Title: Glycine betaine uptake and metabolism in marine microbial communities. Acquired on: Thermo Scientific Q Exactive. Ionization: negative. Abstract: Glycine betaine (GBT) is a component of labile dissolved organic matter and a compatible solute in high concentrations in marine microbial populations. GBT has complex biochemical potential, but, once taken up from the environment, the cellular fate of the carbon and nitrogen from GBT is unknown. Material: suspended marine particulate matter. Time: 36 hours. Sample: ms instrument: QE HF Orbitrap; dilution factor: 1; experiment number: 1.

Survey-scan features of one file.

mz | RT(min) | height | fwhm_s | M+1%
186.0780 | 8.84 | 2.1e5 | 25 | -
162.8417 | 8.84 | 1.8e5 | 21 | -
164.8387 | 8.84 | 1.7e5 | 22 | -
379.9689 | 8.84 | 9.6e4 | 6 | -
189.0156 | 8.86 | 1.5e5 | 17 | -
188.0923 | 8.86 | 1.2e5 | 26 | -
210.9312 | 8.87 | 1.4e5 | 7 | -
110.9249 | 8.89 | 4.8e5 | 10 | -
61.0270 | 8.89 | 2.0e5 | 32 | -
151.0253 | 8.89 | 1.7e5 | 24 | -
156.9111 | 8.89 | 1.6e5 | 24 | -
268.8013 | 8.89 | 1.4e5 | 27 | -
158.9082 | 8.89 | 1.2e5 | 28 | -
129.0911 | 8.89 | 8.6e4 | 13 | -
101.0233 | 8.89 | 8.4e4 | 12 | -
81.0446 | 8.90 | 1.1e5 | 24 | -
63.9995 | 8.90 | 1.1e5 | 7 | -
125.0345 | 8.90 | 9.8e4 | 7 | -
177.0774 | 8.90 | 6.4e4 | 7 | -
114.0185 | 8.92 | 1.1e5 | 12 | -
246.8066 | 8.92 | 1.1e5 | 18 | -
208.0612 | 8.92 | 1.0e5 | 16 | -
115.0389 | 8.92 | 9.5e4 | 12 | -
146.0715 | 8.92 | 9.1e4 | 7 | -
145.0510 | 8.94 | 5.2e5 | 7 | -
171.0668 | 8.94 | 2.5e5 | 6 | -
157.0512 | 8.94 | 2.4e5 | 11 | -
118.0400 | 8.94 | 2.4e5 | 16 | -
107.0433 | 8.94 | 2.3e5 | 14 | -
156.0424 | 8.94 | 1.3e5 | 12 | -
94.9560 | 8.94 | 1.2e5 | 18 | -
175.0618 | 8.94 | 1.2e5 | 7 | -
97.9720 | 8.94 | 8.5e4 | 17 | -
146.0238 | 8.94 | 8.0e4 | 17 | -
232.9245 | 8.94 | 6.3e4 | 8 | -
60.9666 | 8.95 | 4.3e5 | 11 | -
65.0134 | 8.95 | 2.3e5 | 8 | -
212.9478 | 8.95 | 2.1e5 | 27 | -
122.0349 | 8.95 | 1.9e5 | 18 | -
214.9449 | 8.95 | 1.5e5 | 15 | -
114.9193 | 8.95 | 8.8e4 | 10 | -
61.0167 | 8.97 | 3.6e5 | 11 | -
257.9392 | 8.97 | 1.9e5 | 16 | -
270.7983 | 8.97 | 1.0e5 | 20 | -
95.0240 | 8.97 | 8.6e4 | 9 | -
96.0080 | 8.97 | 7.3e4 | 20 | -
188.8474 | 8.98 | 1.4e5 | 10 | -
286.9122 | 8.98 | 9.6e4 | 8 | -
210.8419 | 9.00 | 8.3e4 | 7 | -
61.0361 | 9.01 | 2.2e5 | 10 | -
150.8858 | 9.01 | 1.7e5 | 29 | -
110.0348 | 9.01 | 1.5e5 | 36 | -
288.8773 | 9.01 | 8.8e4 | 21 | -
190.8445 | 9.01 | 7.9e4 | 9 | -
136.8621 | 9.03 | 3.0e5 | 81 | -
264.7812 | 9.03 | 1.0e5 | 7 | -
250.9218 | 9.03 | 9.2e4 | 28 | -
152.8829 | 9.04 | 1.8e5 | 32 | -
262.7842 | 9.04 | 1.1e5 | 26 | -
134.8641 | 9.06 | 6.2e5 | 79 | -
204.8250 | 9.06 | 1.0e5 | 33 | -
96.9210 | 9.08 | 2.6e5 | 65 | -
202.8280 | 9.08 | 9.4e4 | 22 | -
147.0668 | 9.09 | 1.1e5 | 20 | -
65.9972 | 9.09 | 1.1e5 | 12 | -
103.9978 | 9.09 | 1.0e5 | 24 | -
111.0189 | 9.09 | 8.1e4 | 23 | -
201.1129 | 9.11 | 1.9e5 | 12 | -
198.0780 | 9.12 | 7.5e4 | 14 | -
124.0506 | 9.14 | 1.5e5 | 27 | -
60.9783 | 9.14 | 1.2e5 | 14 | -
114.0186 | 9.14 | 9.4e4 | 26 | -
346.8722 | 9.14 | 6.7e4 | 8 | -
60.8696 | 9.15 | 3.5e5 | 7 | -
206.8220 | 9.15 | 9.2e4 | 9 | -
61.0102 | 9.15 | 8.0e4 | 7 | -
248.0532 | 9.17 | 1.2e5 | 45 | -
129.0911 | 9.17 | 8.4e4 | 17 | -
264.7812 | 9.17 | 7.7e4 | 8 | -
76.9688 | 9.17 | 7.6e4 | 9 | -
346.8917 | 9.17 | 7.0e4 | 27 | -
246.0573 | 9.22 | 2.8e5 | 59 | -
60.9668 | 9.22 | 2.4e5 | 4 | -
137.0347 | 9.22 | 6.3e4 | 22 | -
100.0029 | 9.23 | 5.7e4 | 5 | -
128.0344 | 9.23 | 5.4e4 | 4 | -
256.0942 | 9.25 | 8.6e4 | 11 | -
172.8296 | 9.25 | 5.8e4 | 5 | -
61.0007 | 9.26 | 6.7e5 | 7 | -
146.0238 | 9.26 | 6.9e4 | 16 | -
100.0393 | 9.26 | 5.5e4 | 9 | -
92.9588 | 9.29 | 1.9e5 | 54 | -
156.9969 | 9.29 | 1.4e5 | 31 | -
141.0005 | 9.29 | 6.0e4 | 5 | -
152.0014 | 9.31 | 1.3e5 | 23 | -
196.0643 | 9.31 | 7.1e4 | 36 | -
60.9831 | 9.33 | 6.3e5 | 7 | -
60.9668 | 9.33 | 3.1e5 | 11 | -
60.8697 | 9.33 | 3.1e5 | 10 | -
144.0558 | 9.33 | 1.2e5 | 20 | -
61.9989 | 9.33 | 8.4e4 | 8 | -
89.0232 | 9.33 | 7.2e4 | 43 | -
117.0183 | 9.34 | 8.0e4 | 34 | -
199.1700 | 9.34 | 7.2e4 | 20 | -
210.9416 | 9.36 | 5.2e4 | 10 | -
137.9396 | 9.36 | 5.0e4 | 10 | -
71.0127 | 9.37 | 1.6e5 | 17 | -
124.1208 | 9.37 | 6.8e4 | 15 | -
178.8583 | 9.37 | 6.6e4 | 14 | -
152.9950 | 9.39 | 4.8e5 | 11 | -
115.0026 | 9.39 | 4.7e5 | 21 | -
60.9568 | 9.39 | 1.3e5 | 24 | -
61.0041 | 9.40 | 2.6e5 | 6 | -
60.9795 | 9.40 | 1.8e5 | 8 | -
173.0814 | 9.40 | 1.7e5 | 15 | -
286.8803 | 9.40 | 9.7e4 | 61 | -
150.0664 | 9.42 | 1.2e5 | 9 | -
175.0618 | 9.42 | 1.0e5 | 9 | -
172.0622 | 9.42 | 8.3e4 | 6 | -
225.0893 | 9.42 | 7.9e4 | 7 | -
228.0172 | 9.42 | 7.7e4 | 20 | -
184.0623 | 9.42 | 7.6e4 | 9 | -
61.0101 | 9.42 | 6.6e4 | 7 | -
213.0887 | 9.42 | 6.0e4 | 6 | -
161.0828 | 9.42 | 5.0e4 | 7 | -
107.0371 | 9.42 | 4.9e4 | 6 | -
131.0353 | 9.43 | 2.3e5 | 9 | -
121.0509 | 9.43 | 2.3e5 | 9 | -
157.0512 | 9.43 | 2.1e5 | 7 | -
107.0433 | 9.43 | 1.8e5 | 9 | -
189.0776 | 9.43 | 1.0e5 | 12 | -
187.0620 | 9.43 | 8.6e4 | 7 | -
198.0781 | 9.43 | 8.6e4 | 8 | -
93.0082 | 9.43 | 7.9e4 | 10 | -
146.0715 | 9.43 | 7.7e4 | 16 | -
202.0732 | 9.43 | 6.0e4 | 6 | -
146.0350 | 9.43 | 6.0e4 | 5 | -
161.0459 | 9.43 | 5.8e4 | 5 | -
133.0397 | 9.43 | 5.5e4 | 4 | -
242.1041 | 9.43 | 4.7e4 | 9 | -
135.8832 | 9.43 | 3.6e4 | 7 | -
134.0350 | 9.45 | 1.8e5 | 9 | -
282.0846 | 9.45 | 1.2e5 | 15 | -
173.0461 | 9.45 | 5.8e4 | 7 | -
183.0669 | 9.45 | 5.5e4 | 6 | -
132.0557 | 9.47 | 5.5e5 | 6 | -
145.0511 | 9.47 | 3.6e5 | 9 | -
159.0668 | 9.47 | 1.9e5 | 8 | -
90.0086 | 9.47 | 1.3e5 | 7 | -
65.9972 | 9.47 | 1.1e5 | 37 | -
125.0346 | 9.47 | 9.7e4 | 23 | -
177.0774 | 9.47 | 8.3e4 | 9 | -
210.0782 | 9.47 | 8.1e4 | 8 | -
96.9607 | 9.47 | 6.9e4 | 16 | -
162.0666 | 9.47 | 6.1e4 | 13 | -
116.0244 | 9.47 | 5.9e4 | 5 | -
108.9008 | 9.48 | 4.3e4 | 6 | -
208.0611 | 9.48 | 4.2e4 | 14 | -
318.0615 | 9.50 | 7.4e4 | 13 | -
208.9023 | 9.50 | 5.5e4 | 31 | -
92.0494 | 9.50 | 4.7e4 | 10 | -
60.9831 | 9.51 | 4.7e5 | 15 | -
217.1080 | 9.51 | 1.2e5 | 11 | -
311.1690 | 9.51 | 4.6e4 | 22 | -
166.8350 | 9.51 | 3.5e4 | 12 | -
346.8720 | 9.53 | 4.1e4 | 10 | -
171.0657 | 9.58 | 4.2e5 | 14 | -
60.8697 | 9.58 | 2.1e5 | 10 | -
96.9763 | 9.58 | 9.0e4 | 14 | -
127.0754 | 9.59 | 1.7e5 | 11 | -
114.0550 | 9.59 | 4.1e4 | 10 | -
100.9700 | 9.61 | 4.3e4 | 34 | -
111.9258 | 9.62 | 8.1e4 | 40 | -
149.0454 | 9.64 | 6.5e4 | 32 | -
172.8299 | 9.64 | 6.5e4 | 7 | -
179.0343 | 9.64 | 5.4e4 | 12 | -
193.0502 | 9.64 | 4.6e4 | 16 | -
105.0182 | 9.64 | 4.4e4 | 9 | -
60.9830 | 9.65 | 3.9e5 | 5 | -
128.8996 | 9.65 | 1.5e5 | 38 | -
60.9570 | 9.65 | 7.7e4 | 5 | -
148.0507 | 9.67 | 1.4e5 | 6 | -
90.0086 | 9.67 | 1.1e5 | 7 | -
172.0693 | 9.67 | 3.6e4 | 8 | -
130.0401 | 9.69 | 2.0e5 | 5 | -
118.0400 | 9.69 | 1.7e5 | 5 | -
173.0462 | 9.69 | 6.6e4 | 8 | -
187.0617 | 9.69 | 6.3e4 | 10 | -
162.0666 | 9.69 | 5.6e4 | 15 | -
200.0934 | 9.69 | 4.3e4 | 9 | -
106.9217 | 9.69 | 3.9e4 | 11 | -
125.8987 | 9.69 | 3.2e4 | 15 | -
162.9818 | 9.69 | 2.7e4 | 8 | -
246.9824 | 9.70 | 4.1e4 | 10 | -
195.9757 | 9.72 | 2.3e5 | 15 | -
140.9749 | 9.72 | 2.2e5 | 18 | -
193.9786 | 9.72 | 2.0e5 | 15 | -
87.9715 | 9.72 | 1.8e5 | 18 | -
250.9764 | 9.72 | 5.2e4 | 11 | -
226.8687 | 9.72 | 3.6e4 | 6 | -
74.9390 | 9.73 | 2.4e5 | 26 | -
123.9483 | 9.73 | 5.9e4 | 22 | -
303.9799 | 9.73 | 5.2e4 | 12 | -
354.9863 | 9.73 | 3.9e4 | 9 | -
135.0442 | 9.73 | 3.6e4 | 11 | -
177.8594 | 9.73 | 3.5e4 | 19 | -
187.0970 | 9.75 | 3.4e5 | 13 | -
142.9720 | 9.75 | 2.7e5 | 14 | -
126.9026 | 9.75 | 2.4e5 | 47 | -
144.9691 | 9.75 | 9.4e4 | 13 | -
301.9829 | 9.75 | 5.2e4 | 11 | -
150.0551 | 9.75 | 4.6e4 | 10 | -
197.9728 | 9.76 | 1.3e5 | 13 | -
89.9685 | 9.76 | 1.3e5 | 17 | -
125.9454 | 9.76 | 5.9e4 | 26 | -
462.9899 | 9.76 | 5.1e4 | 10 | -
108.9188 | 9.76 | 4.3e4 | 8 | -
228.8655 | 9.76 | 3.8e4 | 12 | -
108.9009 | 9.76 | 3.7e4 | 10 | -
112.9845 | 9.78 | 2.1e5 | 34 | -
210.8992 | 9.78 | 4.5e4 | 15 | -
97.9720 | 9.80 | 1.2e5 | 41 | -
93.0082 | 9.80 | 8.5e4 | 6 | -
113.0234 | 9.80 | 4.4e4 | 11 | -
99.9246 | 9.80 | 3.4e4 | 8 | -
100.0029 | 9.81 | 4.6e4 | 27 | -
108.9363 | 9.83 | 1.3e5 | 15 | -
113.9228 | 9.83 | 7.2e4 | 12 | -
217.0298 | 9.83 | 5.0e4 | 8 | -
216.0988 | 9.84 | 3.6e5 | 8 | -
148.8629 | 9.84 | 3.4e5 | 7 | -
184.0068 | 9.84 | 3.2e5 | 82 | -
215.0326 | 9.84 | 1.1e5 | 15 | -
180.0660 | 9.84 | 7.4e4 | 7 | -
172.0067 | 9.84 | 6.9e4 | 24 | -
204.8250 | 9.86 | 1.3e5 | 6 | -
191.0193 | 9.86 | 6.4e4 | 7 | -
102.0549 | 9.86 | 4.6e4 | 6 | -
110.9249 | 9.87 | 5.6e5 | 59 | -
112.9220 | 9.87 | 4.6e5 | 67 | -
247.9409 | 9.87 | 1.2e5 | 4 | -
114.9193 | 9.87 | 1.2e5 | 48 | -
262.7842 | 9.87 | 9.8e4 | 6 | -
152.8830 | 9.87 | 9.5e4 | 7 | -
152.9949 | 9.87 | 8.6e4 | 7 | -
202.8279 | 9.87 | 8.2e4 | 5 | -
170.9130 | 9.87 | 8.2e4 | 5 | -
188.8793 | 9.87 | 8.1e4 | 5 | -
114.9007 | 9.87 | 6.7e4 | 18 | -
60.8695 | 9.89 | 3.8e5 | 8 | -
291.0671 | 9.89 | 2.4e5 | 7 | -
159.9046 | 9.89 | 2.1e5 | 6 | -
61.0038 | 9.89 | 1.7e5 | 5 | -
164.8385 | 9.89 | 1.5e5 | 7 | -
138.0188 | 9.89 | 1.1e5 | 8 | -
211.9763 | 9.89 | 1.1e5 | 7 | -
224.9718 | 9.89 | 7.4e4 | 5 | -
146.0239 | 9.89 | 7.3e4 | 7 | -
168.0158 | 9.89 | 6.8e4 | 7 | -
92.9588 | 9.90 | 2.7e5 | 14 | -
112.9982 | 9.90 | 2.2e5 | 79 | -
162.8418 | 9.90 | 1.8e5 | 4 | -
172.8298 | 9.92 | 1.3e5 | 7 | -
101.0233 | 9.92 | 1.3e5 | 14 | -
173.8281 | 9.92 | 7.2e4 | 7 | -
149.0460 | 9.92 | 7.1e4 | 8 | -
167.8360 | 9.94 | 6.9e5 | 7 | -
170.8326 | 9.94 | 3.4e5 | 7 | -
171.8306 | 9.94 | 3.4e5 | 8 | -
61.0168 | 9.94 | 2.8e5 | 33 | -
168.8355 | 9.94 | 2.3e5 | 5 | -
115.0390 | 9.94 | 1.4e5 | 18 | -
116.9334 | 9.94 | 9.8e4 | 23 | -
284.2680 | 9.94 | 7.3e4 | 10 | -
61.0174 | 9.95 | 2.1e5 | 9 | -
117.0183 | 9.95 | 1.1e5 | 22 | -
145.0511 | 9.97 | 6.3e5 | 7 | -
60.9566 | 9.97 | 2.9e5 | 31 | -
111.0553 | 9.97 | 1.6e5 | 9 | -
107.0240 | 9.97 | 1.5e5 | 10 | -
110.0348 | 9.97 | 1.5e5 | 6 | -
60.9775 | 9.97 | 1.4e5 | 27 | -
177.0775 | 9.97 | 1.4e5 | 12 | -
147.0667 | 9.97 | 1.2e5 | 10 | -
74.0235 | 9.97 | 1.1e5 | 12 | -
253.0931 | 9.98 | 4.3e5 | 11 | -
63.9995 | 9.98 | 1.6e5 | 11 | -
187.0612 | 9.98 | 1.5e5 | 8 | -
166.0536 | 10.02 | 5.3e5 | 57 | -
80.0106 | 10.02 | 1.5e5 | 66 | -
92.0495 | 10.02 | 1.3e5 | 37 | -
198.9557 | 10.02 | 1.0e5 | 9 | -
140.9646 | 10.03 | 2.6e5 | 8 | -
80.9156 | 10.03 | 2.5e5 | 12 | -
61.0099 | 10.03 | 1.3e5 | 11 | -
114.9352 | 10.05 | 2.5e5 | 32 | -
222.9147 | 10.05 | 2.3e5 | 20 | -
272.9244 | 10.05 | 1.0e5 | 10 | -
88.0028 | 10.06 | 1.8e5 | 25 | -
256.2364 | 10.08 | 1.3e5 | 36 | -
130.0400 | 10.11 | 4.1e5 | 4 | -
171.0670 | 10.11 | 3.7e5 | 6 | -
105.0447 | 10.11 | 3.5e5 | 5 | -
175.0618 | 10.11 | 1.8e5 | 18 | -
121.0509 | 10.12 | 4.9e5 | 6 | -
131.0353 | 10.12 | 4.6e5 | 5 | -
148.0508 | 10.12 | 4.4e5 | 5 | -
120.0557 | 10.12 | 4.1e5 | 8 | -
65.0134 | 10.12 | 4.0e5 | 4 | -
163.0617 | 10.12 | 3.7e5 | 6 | -
159.0668 | 10.12 | 3.7e5 | 4 | -
136.0507 | 10.12 | 3.4e5 | 8 | -
186.0780 | 10.12 | 3.3e5 | 10 | -
133.0510 | 10.12 | 3.1e5 | 10 | -
122.0349 | 10.12 | 3.0e5 | 9 | -
157.0511 | 10.12 | 2.9e5 | 13 | -
147.0667 | 10.12 | 2.7e5 | 10 | -
123.0554 | 10.12 | 2.6e5 | 28 | -
257.9392 | 10.12 | 1.3e5 | 6 | -
129.0912 | 10.12 | 1.2e5 | 25 | -
141.0006 | 10.12 | 8.9e4 | 9 | -
162.9593 | 10.14 | 9.2e4 | 14 | -
95.9790 | 10.14 | 8.8e4 | 9 | -
249.9703 | 10.15 | 1.5e5 | 35 | -
168.0158 | 10.15 | 7.4e4 | 5 | -
85.0283 | 10.17 | 2.4e5 | 13 | -
190.9745 | 10.19 | 1.4e5 | 14 | -
228.0121 | 10.20 | 1.9e5 | 36 | -
246.9300 | 10.20 | 1.8e5 | 35 | -
280.9058 | 10.22 | 1.6e5 | 29 | -
61.0020 | 10.23 | 6.2e5 | 8 | -
92.0242 | 10.23 | 3.8e5 | 7 | -
82.0286 | 10.23 | 3.7e5 | 7 | -
61.0270 | 10.23 | 3.6e5 | 27 | -
68.0130 | 10.23 | 3.4e5 | 6 | -
150.0665 | 10.23 | 3.1e5 | 13 | -
95.0240 | 10.23 | 2.7e5 | 6 | -
65.0133 | 10.23 | 2.4e5 | 8 | -
214.0803 | 10.23 | 1.9e5 | 46 | -
189.0774 | 10.23 | 1.8e5 | 5 | -
102.0549 | 10.23 | 1.7e5 | 36 | -
111.0553 | 10.23 | 1.5e5 | 7 | -
74.0235 | 10.23 | 1.4e5 | 11 | -
173.0823 | 10.23 | 1.4e5 | 8 | -
188.9539 | 10.23 | 1.3e5 | 25 | -
293.1762 | 10.23 | 1.3e5 | 6 | -
146.0238 | 10.23 | 1.0e5 | 28 | -
283.2645 | 10.25 | 5.0e5 | 54 | 25
125.8989 | 10.25 | 1.8e5 | 27 | -
60.9730 | 10.25 | 1.3e5 | 12 | -
157.0115 | 10.25 | 9.1e4 | 5 | -
60.8697 | 10.28 | 5.5e5 | 9 | -
81.0446 | 10.28 | 2.4e5 | 37 | -
214.9335 | 10.28 | 1.3e5 | 29 | -
141.0005 | 10.31 | 9.0e4 | 14 | -
203.0924 | 10.32 | 1.9e5 | 16 | -
101.0233 | 10.34 | 1.2e5 | 27 | -
128.0344 | 10.34 | 6.8e4 | 8 | -
138.0188 | 10.38 | 9.8e4 | 30 | -
255.2332 | 10.40 | 5.1e5 | 141 | -
65.0133 | 10.40 | 4.9e5 | 4 | -
91.0290 | 10.40 | 4.7e5 | 13 | -
68.0130 | 10.40 | 3.3e5 | 6 | -
114.0186 | 10.40 | 1.6e5 | 16 | -
108.0192 | 10.40 | 1.6e5 | 6 | -
111.0553 | 10.40 | 1.6e5 | 11 | -
171.1384 | 10.40 | 1.2e5 | 27 | -
162.9592 | 10.40 | 9.6e4 | 5 | -
82.0399 | 10.41 | 2.4e5 | 13 | -
110.0349 | 10.41 | 1.6e5 | 6 | -
206.9522 | 10.41 | 1.3e5 | 55 | -
257.9394 | 10.41 | 1.3e5 | 14 | -
164.0379 | 10.41 | 1.1e5 | 9 | -
88.0028 | 10.43 | 1.7e5 | 25 | -
61.9981 | 10.44 | 2.2e5 | 15 | -
133.9841 | 10.44 | 1.3e5 | 32 | -
60.9790 | 10.49 | 2.7e5 | 42 | -
217.0482 | 10.49 | 2.6e5 | 9 | -
114.9352 | 10.49 | 2.2e5 | 23 | -
267.0253 | 10.49 | 1.3e5 | 11 | -
267.0131 | 10.49 | 1.1e5 | 7 | -
118.0400 | 10.51 | 3.9e5 | 4 | -
173.0815 | 10.51 | 3.6e5 | 11 | -
134.0350 | 10.51 | 3.5e5 | 6 | -
171.0668 | 10.51 | 3.1e5 | 3 | -
163.0617 | 10.51 | 2.8e5 | 6 | -
175.0615 | 10.51 | 2.5e5 | 4 | -
189.0775 | 10.51 | 2.2e5 | 8 | -
228.0144 | 10.51 | 2.0e5 | 21 | -
124.0507 | 10.51 | 1.9e5 | 26 | -
161.0454 | 10.51 | 1.7e5 | 17 | -
147.0668 | 10.51 | 1.7e5 | 8 | -
146.0715 | 10.51 | 1.6e5 | 4 | -
190.9744 | 10.51 | 1.4e5 | 25 | -
78.9176 | 10.51 | 1.1e5 | 12 | -
122.9667 | 10.51 | 9.3e4 | 17 | -
123.9010 | 10.52 | 5.5e5 | 45 | -
346.8721 | 10.52 | 5.0e5 | 4 | -
348.8698 | 10.52 | 3.4e5 | 6 | -
60.9668 | 10.55 | 5.1e5 | 6 | -
